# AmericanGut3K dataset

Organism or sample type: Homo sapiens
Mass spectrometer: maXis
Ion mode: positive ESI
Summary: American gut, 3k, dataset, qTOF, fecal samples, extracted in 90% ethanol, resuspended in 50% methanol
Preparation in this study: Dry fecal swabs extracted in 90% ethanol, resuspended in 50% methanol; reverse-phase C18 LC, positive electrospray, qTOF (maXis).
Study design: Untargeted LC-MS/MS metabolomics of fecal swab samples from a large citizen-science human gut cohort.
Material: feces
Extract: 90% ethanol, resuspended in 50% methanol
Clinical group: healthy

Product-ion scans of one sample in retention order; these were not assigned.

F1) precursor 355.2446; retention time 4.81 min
• 95.0817:3
• 112.0896:3
• 120.0946:6
• 169.0251:3
• 181.0716:3
• 207.1714:4
• 245.1956:5
• 261.0470:3
• 266.8748:6
• 281.1851:4
• 337.1997:4
• 353.1258:4
• 353.7110:4
• 355.2414:100

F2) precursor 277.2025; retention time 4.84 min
• 100.0854:7
• 138.0419:11
• 171.1365:100
• 172.1395:8
• 182.1642:8
• 183.0263:9
• 191.1407:7
• 193.1072:9
• 205.1718:9
• 206.1023:6
• 219.0566:11
• 231.9312:6
• 243.1391:10
• 272.9124:8

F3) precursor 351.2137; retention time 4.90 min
• 81.0674:2
• 127.0558:2
• 171.1379:47
• 172.1416:4
• 221.1560:2
• 229.0483:2
• 241.1808:4
• 255.1279:2
• 281.0033:3
• 281.1326:2
• 305.0965:2
• 335.2084:3
• 340.1714:2
• 351.2136:100

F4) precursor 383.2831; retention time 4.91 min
• 133.0859:3
• 171.1378:100
• 172.1410:11
• 365.2559:12
• 366.2599:3

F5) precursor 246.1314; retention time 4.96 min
• 124.0860:6
• 131.0554:5
• 145.0226:6
• 148.0555:6
• 157.0187:6
• 161.0651:14
• 163.0253:12
• 171.1370:30
• 183.0775:28
• 207.0537:8
• 233.0692:13
• 235.0299:7
• 246.1286:100

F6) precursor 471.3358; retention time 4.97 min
• 89.0592:2
• 133.0873:3
• 171.1380:100
• 172.1412:11
• 453.3066:17
• 454.3111:5
• 471.3339:5

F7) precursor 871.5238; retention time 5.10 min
• 171.1395:17
• 172.1400:6
• 247.0620:2
• 278.1526:2
• 297.2381:2
• 308.1227:3
• 447.2549:2
• 543.7998:3
• 758.2043:2
• 863.5605:4
• 867.5748:11
• 868.5499:6
• 869.4756:3
• 871.5283:100

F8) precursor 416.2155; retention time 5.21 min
• 119.0849:100
• 120.0877:15
• 135.0821:15
• 147.0679:3
• 281.1348:4
• 416.2166:2

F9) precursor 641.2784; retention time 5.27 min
• 133.0852:9
• 143.0840:9
• 199.1460:30
• 213.0171:9
• 257.1920:11
• 259.1676:14
• 314.1952:11
• 323.2578:16
• 521.2419:26
• 579.2664:10
• 581.2506:33
• 638.3042:9
• 639.3017:42
• 641.2794:100

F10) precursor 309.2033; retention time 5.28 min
• 98.9818:15
• 153.0894:4
• 175.1228:4
• 209.1197:5
• 216.8718:4
• 228.1833:3
• 243.1003:4
• 264.8643:4
• 272.8800:3
• 289.1727:3
• 309.2033:100

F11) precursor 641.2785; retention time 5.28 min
• 131.0854:8
• 146.0305:7
• 171.1120:9
• 199.1497:17
• 239.1781:6
• 313.2767:8
• 357.1540:14
• 358.1449:8
• 359.1428:7
• 461.2046:7
• 521.2382:11
• 581.2494:21
• 639.3026:39
• 641.2773:100

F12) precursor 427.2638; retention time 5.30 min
• 143.0869:7
• 216.0605:10
• 227.2118:5
• 254.2472:10
• 285.2092:5
• 285.2438:100
• 286.2448:17
• 287.2495:5
• 365.2141:11
• 405.1701:5
• 408.2108:6
• 408.2498:20
• 409.2604:14
• 425.2675:10

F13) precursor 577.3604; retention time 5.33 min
• 89.0571:12
• 227.1898:11
• 261.1780:14
• 267.1879:15
• 290.1730:11
• 321.2463:11
• 369.2327:11
• 556.3147:12
• 565.3635:14
• 566.7712:11
• 570.8824:15
• 574.3542:29
• 575.3577:34
• 577.3541:100

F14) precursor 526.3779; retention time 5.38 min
• 199.0926:56
• 213.9868:57
• 225.0894:63
• 233.1732:59
• 244.1610:81
• 269.2089:68
• 301.1590:57
• 337.2823:67
• 372.2862:59
• 387.1477:65
• 416.2314:59
• 507.3452:86
• 510.3783:84
• 524.2711:100

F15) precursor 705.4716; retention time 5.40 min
• 117.0676:13
• 199.1414:13
• 215.1454:13
• 243.1754:14
• 355.2621:23
• 357.1463:21
• 357.2777:100
• 358.2862:16
• 359.2790:15
• 371.1605:13
• 373.2773:21
• 375.2863:23
• 581.1522:14
• 703.4179:18

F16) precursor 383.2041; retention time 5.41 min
• 109.0672:20
• 125.0965:13
• 170.9671:9
• 203.0950:11
• 218.1536:12
• 222.9696:9
• 235.2105:9
• 256.1101:8
• 263.1685:10
• 323.1740:13
• 365.2548:14
• 381.2614:19
• 381.3164:9
• 383.2043:100

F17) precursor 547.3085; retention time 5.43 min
• 102.9460:4
• 129.0694:4
• 173.1013:5
• 177.1041:6
• 213.1510:4
• 222.1583:5
• 237.1477:5
• 249.0421:4
• 306.1787:4
• 388.7352:5
• 512.7470:4
• 544.3654:8
• 545.3312:12
• 547.3087:100

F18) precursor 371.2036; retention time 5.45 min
• 137.0616:2
• 157.0968:1
• 177.0557:6
• 178.0570:2
• 203.1836:1
• 245.0785:2
• 247.1627:1
• 285.1100:4
• 328.2055:2
• 345.2079:2
• 346.2172:4
• 355.2567:2
• 369.1333:5
• 371.2033:100

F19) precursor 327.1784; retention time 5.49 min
• 85.0997:7
• 91.0526:7
• 97.0994:3
• 124.1176:3
• 153.1591:5
• 163.1455:5
• 177.1590:3
• 185.0257:6
• 190.1620:4
• 210.0737:3
• 245.0771:3
• 312.2948:4
• 325.1994:3
• 327.1774:100

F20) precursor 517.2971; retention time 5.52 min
• 99.0406:6
• 135.0503:7
• 171.1344:10
• 172.1194:6
• 227.2015:7
• 259.1533:7
• 271.1908:6
• 274.1837:5
• 277.0377:5
• 371.1580:6
• 399.2319:7
• 427.7072:6
• 515.3749:6
• 517.2987:100

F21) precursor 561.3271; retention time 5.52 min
• 131.0818:18
• 145.0963:13
• 161.1313:12
• 162.1337:13
• 193.1997:12
• 199.1698:13
• 241.1999:16
• 261.1805:14
• 306.2799:12
• 379.2411:16
• 441.2460:14
• 501.2794:16
• 559.3629:13
• 561.3265:100

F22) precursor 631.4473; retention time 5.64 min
• 89.0595:5
• 133.0858:6
• 177.1120:2
• 199.1694:100
• 200.1727:13
• 613.4156:14
• 614.4168:4
• 631.4461:16

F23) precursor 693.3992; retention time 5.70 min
• 171.1553:3
• 199.1698:6
• 349.1887:5
• 350.1830:4
• 364.2269:4
• 371.1641:17
• 371.1999:5
• 635.3883:6
• 682.9004:5
• 690.4436:4
• 691.0980:5
• 691.3823:4
• 691.4611:12
• 693.4003:100

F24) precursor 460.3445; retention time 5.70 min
• 84.0770:8
• 96.0870:11
• 126.0968:11
• 198.1427:12
• 236.1333:10
• 395.1274:9
• 397.1163:10
• 435.1389:9
• 440.1739:8
• 441.1702:11
• 442.3458:11
• 443.3132:13
• 458.2786:11
• 460.3434:100

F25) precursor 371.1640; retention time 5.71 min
• 120.0893:9
• 121.0661:19
• 122.0702:9
• 135.1175:11
• 161.0577:15
• 177.0547:12
• 178.0563:11
• 225.0950:9
• 243.1750:9
• 285.1089:11
• 286.1113:9
• 353.2476:13
• 369.1289:9
• 371.1657:100

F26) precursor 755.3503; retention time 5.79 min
• 169.1027:9
• 181.1122:11
• 316.1853:10
• 344.2198:9
• 575.3397:12
• 635.2979:22
• 693.3430:26
• 695.3341:20
• 751.3843:11
• 752.4094:11
• 753.3696:74
• 753.4288:24
• 753.4963:20
• 755.3497:100

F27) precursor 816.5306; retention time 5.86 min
• 89.0573:15
• 171.1355:68
• 172.1433:34
• 215.1262:76
• 297.2417:22
• 347.2104:23
• 370.2493:15
• 433.2328:33
• 434.2345:23
• 476.2777:42
• 637.3559:15
• 812.5047:17
• 813.5073:20
• 816.5356:100

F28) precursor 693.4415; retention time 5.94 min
• 124.0792:4
• 189.1615:3
• 213.1841:5
• 395.2567:4
• 407.1826:4
• 485.7775:3
• 507.2744:6
• 573.3058:3
• 636.3525:4
• 689.4478:7
• 690.4468:20
• 691.3397:6
• 691.4535:11
• 693.4398:100

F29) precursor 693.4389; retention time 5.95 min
• 124.0805:7
• 143.0873:7
• 159.1187:6
• 199.1484:5
• 255.2054:6
• 555.3335:5
• 577.3201:6
• 578.2953:5
• 635.3344:9
• 638.3345:5
• 689.4289:9
• 690.4472:23
• 691.4456:24
• 693.4432:100

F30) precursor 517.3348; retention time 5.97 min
• 89.0598:5
• 95.0855:4
• 109.1020:4
• 133.0856:4
• 203.1779:4
• 261.2146:6
• 321.2403:8
• 441.2799:6
• 449.1785:4
• 457.3206:4
• 514.3058:6
• 515.3080:8
• 515.3547:9
• 517.3326:100

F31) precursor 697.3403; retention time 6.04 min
• 89.0616:7
• 159.1182:6
• 255.2111:8
• 373.2720:5
• 457.2608:8
• 575.3254:7
• 577.2846:9
• 578.3108:7
• 635.3232:8
• 637.3167:13
• 694.4008:5
• 695.3613:49
• 695.4450:8
• 697.3449:100

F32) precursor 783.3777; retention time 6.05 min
• 131.0820:10
• 133.1008:11
• 135.1142:12
• 171.1357:11
• 227.2018:11
• 229.1453:24
• 603.3185:13
• 663.3180:15
• 722.3758:22
• 723.3745:29
• 780.3705:13
• 781.3964:84
• 781.5083:12
• 783.3865:100

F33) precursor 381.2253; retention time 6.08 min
• 121.1032:3
• 147.1156:7
• 159.0779:3
• 170.9321:3
• 185.0260:4
• 261.1731:4
• 262.1838:4
• 292.0801:3
• 321.2042:20
• 322.2107:5
• 341.1375:3
• 341.2174:4
• 379.2477:4
• 381.2242:100

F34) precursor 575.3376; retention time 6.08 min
• 85.0312:4
• 89.0583:14
• 133.0854:7
• 134.0877:4
• 177.1097:14
• 199.1691:4
• 265.1624:4
• 291.2389:4
• 419.2435:4
• 572.3931:5
• 572.8395:4
• 573.3226:5
• 573.3668:4
• 575.3400:100

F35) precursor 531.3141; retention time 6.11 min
• 80.0567:6
• 102.0668:6
• 133.0847:10
• 153.0860:4
• 155.0985:4
• 172.1251:3
• 177.1115:6
• 233.1998:3
• 247.2064:5
• 273.2241:3
• 485.3363:4
• 529.3327:10
• 529.5623:5
• 531.3161:100

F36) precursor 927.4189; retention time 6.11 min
• 183.1250:6
• 208.1177:6
• 265.1590:6
• 687.3596:6
• 747.3505:8
• 749.3666:6
• 808.3965:10
• 867.3875:18
• 868.4030:6
• 923.0754:7
• 923.5630:7
• 925.4510:28
• 925.5673:19
• 927.4226:100

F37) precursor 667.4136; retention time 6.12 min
• 89.0589:72
• 133.0847:100
• 166.0923:27
• 177.1125:54
• 210.1186:20
• 221.1420:32
• 247.2070:53
• 291.2299:38
• 451.2277:23
• 659.7474:23
• 660.4148:21
• 665.4216:70
• 665.7552:40
• 667.4076:78

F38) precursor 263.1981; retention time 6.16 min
• 95.0840:5
• 105.0718:6
• 112.1180:2
• 133.0982:3
• 147.1161:4
• 165.0934:5
• 165.1617:4
• 239.9693:3
• 244.1345:3
• 245.1349:4
• 261.1122:4
• 263.1971:100

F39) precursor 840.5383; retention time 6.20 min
• 89.0591:1
• 227.2012:3
• 228.2042:2
• 639.3577:2
• 836.5857:2
• 837.4992:3
• 837.5920:2
• 838.0067:3
• 838.5087:2
• 840.5385:100

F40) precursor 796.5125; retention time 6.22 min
• 227.2001:2
• 228.2029:2
• 595.3306:3
• 792.5577:2
• 793.4751:2
• 793.9810:2
• 796.5117:100

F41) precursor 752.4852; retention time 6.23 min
• 227.2001:2
• 551.3028:3
• 752.4858:100

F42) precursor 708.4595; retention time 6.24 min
• 507.2780:3
• 708.4597:100

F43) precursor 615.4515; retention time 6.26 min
• 89.0596:4
• 133.0862:6
• 177.1124:3
• 227.2010:100
• 228.2041:15
• 597.4226:16
• 598.4256:6
• 615.4515:19

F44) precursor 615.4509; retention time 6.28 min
• 89.0597:4
• 133.0856:6
• 177.1123:2
• 227.2008:100
• 228.2040:16
• 553.3966:2
• 597.4217:15
• 598.4243:5
• 615.4515:16

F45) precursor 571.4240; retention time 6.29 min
• 89.0593:3
• 133.0858:4
• 177.1118:2
• 227.2009:100
• 228.2044:15
• 553.3948:16
• 554.3977:5
• 571.4255:10

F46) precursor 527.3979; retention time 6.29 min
• 89.0593:3
• 133.0860:3
• 227.2006:100
• 228.2041:17
• 509.3684:18
• 510.3712:5
• 527.3972:6

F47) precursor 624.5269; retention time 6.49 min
• 323.2557:100
• 324.2592:19
• 325.2616:3
• 540.0054:2
• 622.0295:38

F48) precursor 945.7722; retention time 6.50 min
• 339.2211:2
• 345.2379:100
• 346.2404:17
• 347.2432:3
• 639.4870:3
• 640.4872:3
• 641.4976:2
• 643.4848:3
• 645.5042:20
• 646.5078:13

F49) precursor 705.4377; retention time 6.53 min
• 143.1048:3
• 177.1119:3
• 184.0723:5
• 199.1485:4
• 227.2007:7
• 345.2393:4
• 561.3253:3
• 701.5090:4
• 702.4957:13
• 702.9481:4
• 703.4156:6
• 703.4460:7
• 703.5013:5
• 705.4367:100

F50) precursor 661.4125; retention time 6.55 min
• 87.0398:2
• 145.1004:2
• 159.1034:2
• 171.1357:5
• 203.1262:2
• 227.2002:14
• 228.2047:6
• 243.1631:2
• 395.8816:2
• 544.3533:3
• 641.4556:3
• 658.4699:7
• 659.3875:10
• 661.4139:100

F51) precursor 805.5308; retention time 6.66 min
• 89.0597:3
• 133.0841:5
• 325.2738:3
• 505.2935:2
• 505.3419:2
• 507.2662:2
• 509.3226:2
• 750.4119:2
• 751.3638:2
• 801.5330:2
• 801.5783:6
• 802.4973:3
• 802.5861:6
• 805.5311:100

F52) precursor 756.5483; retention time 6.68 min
• 87.0409:12
• 89.0600:14
• 133.0824:14
• 199.1328:11
• 307.2673:21
• 325.2736:33
• 326.2774:16
• 573.3390:15
• 693.3776:14
• 694.3801:16
• 695.3831:12
• 753.4037:100
• 754.4106:66
• 756.5461:68

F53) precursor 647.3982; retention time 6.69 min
• 133.0822:2
• 227.1978:2
• 228.2061:4
• 255.2323:3
• 307.2643:2
• 325.2749:6
• 326.2701:2
• 465.3086:2
• 643.3987:2
• 643.9056:3
• 644.3996:4
• 645.4119:12
• 645.8752:3
• 647.3974:100

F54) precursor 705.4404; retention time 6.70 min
• 89.0604:4
• 133.0856:3
• 177.1133:3
• 184.0725:2
• 221.1448:2
• 227.2024:6
• 228.2029:5
• 690.1880:2
• 702.4363:2
• 702.4979:4
• 703.3567:2
• 703.4318:4
• 703.4916:2
• 705.4399:100

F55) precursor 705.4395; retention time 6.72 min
• 87.0459:3
• 89.0578:3
• 133.0839:3
• 177.1085:3
• 184.0730:2
• 227.2014:4
• 228.2039:2
• 265.1659:2
• 505.2546:2
• 701.4974:2
• 702.4895:3
• 703.4246:2
• 703.4892:3
• 705.4402:100

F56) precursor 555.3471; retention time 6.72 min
• 89.0605:4
• 133.0867:4
• 227.2006:100
• 228.2020:11
• 255.2317:31
• 256.2339:3
• 257.2340:3
• 509.3677:3
• 552.8685:3
• 553.2916:3
• 553.3599:3
• 555.3461:55

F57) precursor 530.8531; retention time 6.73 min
• 89.0601:9
• 133.0850:12
• 166.0913:5
• 177.1109:8
• 211.2085:5
• 255.2319:100
• 256.2368:21
• 303.1088:5
• 457.2766:14
• 458.2781:7
• 522.3430:10
• 522.8506:5
• 529.2980:66
• 530.8489:12

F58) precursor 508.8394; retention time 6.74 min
• 89.0591:14
• 95.0861:3
• 133.0834:13
• 155.0981:3
• 166.0893:6
• 177.1136:5
• 221.1383:4
• 227.2014:65
• 228.2049:7
• 255.2322:100
• 256.2363:16
• 257.2434:4
• 500.3303:5
• 507.2895:9

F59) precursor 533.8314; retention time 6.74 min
• 89.0604:4
• 133.0841:5
• 166.0923:5
• 199.1271:5
• 227.1993:44
• 255.2310:100
• 256.2352:18
• 530.3034:4
• 530.8561:9
• 531.3085:9
• 531.3481:14
• 531.3848:17
• 531.8535:5
• 533.8333:88

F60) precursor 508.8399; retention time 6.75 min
• 89.0600:10
• 95.0851:4
• 133.0865:7
• 177.1101:6
• 211.2061:6
• 227.2011:65
• 228.2035:11
• 255.2315:100
• 256.2350:21
• 257.2352:4
• 500.3270:10
• 500.8348:4
• 507.2943:6
• 508.8414:3

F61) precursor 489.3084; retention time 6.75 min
• 89.0589:7
• 133.0850:13
• 144.0777:3
• 175.0979:2
• 177.1101:4
• 211.2017:3
• 221.1375:4
• 227.2003:15
• 255.2319:76
• 256.2357:14
• 413.2866:3
• 486.2943:3
• 487.3587:21
• 489.3047:100

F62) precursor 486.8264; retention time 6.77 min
• 89.0592:12
• 95.0857:5
• 133.0884:3
• 188.1009:3
• 210.1164:2
• 211.2035:3
• 254.1404:3
• 255.2315:100
• 256.2345:19
• 257.2350:2
• 413.2525:7
• 414.2559:3
• 485.2700:23
• 486.8245:4

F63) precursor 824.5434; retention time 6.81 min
• 255.2323:2
• 256.2341:2
• 595.3300:2
• 820.5889:1
• 821.5945:1
• 824.5438:100

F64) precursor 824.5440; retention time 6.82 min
• 255.2323:3
• 256.2362:2
• 595.3288:2
• 820.5894:2
• 824.5441:100

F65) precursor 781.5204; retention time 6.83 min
• 779.5145:100
• 781.5212:11

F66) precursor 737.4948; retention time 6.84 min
• 735.4878:100
• 737.4951:10

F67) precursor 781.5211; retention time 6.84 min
• 779.5143:100
• 781.5213:10

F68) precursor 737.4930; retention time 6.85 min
• 735.4880:100
• 737.4942:10

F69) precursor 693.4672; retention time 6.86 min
• 691.4614:100
• 693.4680:10

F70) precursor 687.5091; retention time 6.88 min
• 89.0591:4
• 133.0856:5
• 177.1122:3
• 255.2321:100
• 256.2356:18
• 463.2534:2
• 669.4793:13
• 670.4817:5
• 687.5089:32

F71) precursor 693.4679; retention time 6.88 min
• 691.4615:100
• 693.4669:10

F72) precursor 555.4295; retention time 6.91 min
• 89.0597:2
• 133.0853:3
• 255.2322:100
• 256.2360:18
• 537.4009:17
• 538.4028:5
• 555.4300:6

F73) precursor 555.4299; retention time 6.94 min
• 133.0858:4
• 255.2320:100
• 256.2354:18
• 537.3995:17
• 538.4033:5
• 555.4294:8

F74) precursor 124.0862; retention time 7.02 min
• 83.0636:4
• 97.0754:6
• 124.0874:100

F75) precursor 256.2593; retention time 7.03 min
• 88.0743:100
• 125.1327:49
• 132.0880:49
• 134.0915:72
• 194.1511:34
• 195.1364:31
• 240.2714:30

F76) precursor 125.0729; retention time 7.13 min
• 83.0581:100

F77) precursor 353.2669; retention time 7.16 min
• 77.0037:10
• 79.0195:9
• 95.0138:8
• 95.0478:5
• 151.1458:6
• 153.1061:6
• 182.1483:7
• 217.1984:5
• 231.1410:5
• 313.2922:14
• 314.2955:9
• 331.3051:43
• 349.3197:6
• 353.2690:100

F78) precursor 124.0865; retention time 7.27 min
• 82.0608:3
• 124.0869:100

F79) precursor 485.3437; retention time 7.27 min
• 80.0538:4
• 179.1072:4
• 225.2162:4
• 229.0328:4
• 240.7824:6
• 353.2004:3
• 382.3764:4
• 441.8430:4
• 465.3552:4
• 482.2868:4
• 482.3095:5
• 482.3573:4
• 483.3259:6
• 485.3454:100

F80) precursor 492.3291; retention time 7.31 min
• 89.0575:11
• 143.1025:6
• 166.0881:4
• 171.1382:6
• 177.1120:7
• 195.1494:4
• 199.1242:4
• 210.1193:6
• 233.0659:4
• 283.1767:4
• 283.2636:100
• 284.2655:39
• 309.2737:4
• 490.3908:10

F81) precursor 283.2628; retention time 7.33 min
• 83.0846:7
• 84.0897:6
• 103.0739:6
• 125.1305:7
• 126.0959:7
• 147.1087:9
• 179.1724:9
• 226.2507:9
• 242.2801:6
• 243.2316:5
• 268.3045:9
• 283.2650:100

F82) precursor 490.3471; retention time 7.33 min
• 89.0597:3
• 95.0840:4
• 133.0854:10
• 144.0768:3
• 166.0879:3
• 177.1139:5
• 188.1025:3
• 210.1177:3
• 232.1306:3
• 239.2392:3
• 283.2634:100
• 284.2675:13
• 488.3004:10
• 488.7935:7

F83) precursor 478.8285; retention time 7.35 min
• 87.0433:2
• 89.0588:12
• 95.0864:3
• 133.0871:14
• 155.0984:2
• 166.0919:2
• 177.1154:10
• 221.1360:3
• 239.2414:6
• 283.2627:100
• 284.2682:22

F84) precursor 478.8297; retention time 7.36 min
• 87.0432:4
• 89.0591:7
• 103.0356:3
• 109.0998:3
• 133.0849:11
• 177.1136:6
• 188.1061:3
• 199.1736:3
• 210.1220:3
• 239.2341:8
• 283.2629:100
• 284.2654:27
• 285.2724:4
• 478.8327:3

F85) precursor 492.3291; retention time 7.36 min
• 89.0602:15
• 144.0772:11
• 166.0900:5
• 177.1130:5
• 188.1072:4
• 199.1697:9
• 239.2374:5
• 255.2315:13
• 283.2019:4
• 283.2620:100
• 284.2649:21
• 373.2107:6
• 481.2594:4
• 489.3092:5

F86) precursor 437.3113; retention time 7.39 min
• 85.1013:5
• 87.0420:12
• 89.0603:35
• 98.9835:8
• 133.0869:29
• 134.0872:5
• 155.0991:5
• 177.1145:13
• 183.0850:5
• 265.1652:6
• 267.1700:5
• 283.2621:100
• 284.2675:26
• 377.2669:5

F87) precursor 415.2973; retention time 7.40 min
• 81.0688:10
• 89.0595:13
• 109.1000:5
• 123.1157:6
• 133.0846:21
• 177.1108:8
• 203.1271:4
• 223.1475:4
• 239.2379:5
• 257.1375:5
• 283.2608:100
• 284.2693:11
• 296.6813:5
• 413.3494:4

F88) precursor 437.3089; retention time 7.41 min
• 98.9882:12
• 107.0662:7
• 113.1297:6
• 131.0700:7
• 133.0810:7
• 168.1092:7
• 177.1139:9
• 221.1461:12
• 239.2393:8
• 283.2652:100
• 284.2668:18
• 285.1799:7
• 434.7643:9
• 435.2593:8

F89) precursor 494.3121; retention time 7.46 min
• 89.0580:15
• 111.0721:5
• 133.0803:6
• 136.9565:6
• 155.1054:6
• 229.8031:6
• 232.1328:5
• 241.9488:6
• 255.2310:11
• 283.2620:100
• 284.2664:36
• 309.2649:13
• 310.2758:14
• 405.3154:5

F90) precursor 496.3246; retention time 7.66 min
• 89.0588:10
• 101.0979:6
• 117.0915:8
• 133.0844:18
• 135.0969:5
• 152.0058:6
• 177.1127:12
• 188.1006:5
• 221.1405:15
• 254.1396:5
• 283.2617:27
• 373.1725:6
• 485.8445:9
• 496.3309:100

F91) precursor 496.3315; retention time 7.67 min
• 80.0569:8
• 89.0609:13
• 133.0839:11
• 144.0792:7
• 155.0857:7
• 211.0204:8
• 283.2686:25
• 352.3020:7
• 407.3586:6
• 477.3832:10
• 477.8195:8
• 486.3354:8
• 493.3501:8
• 496.3299:100
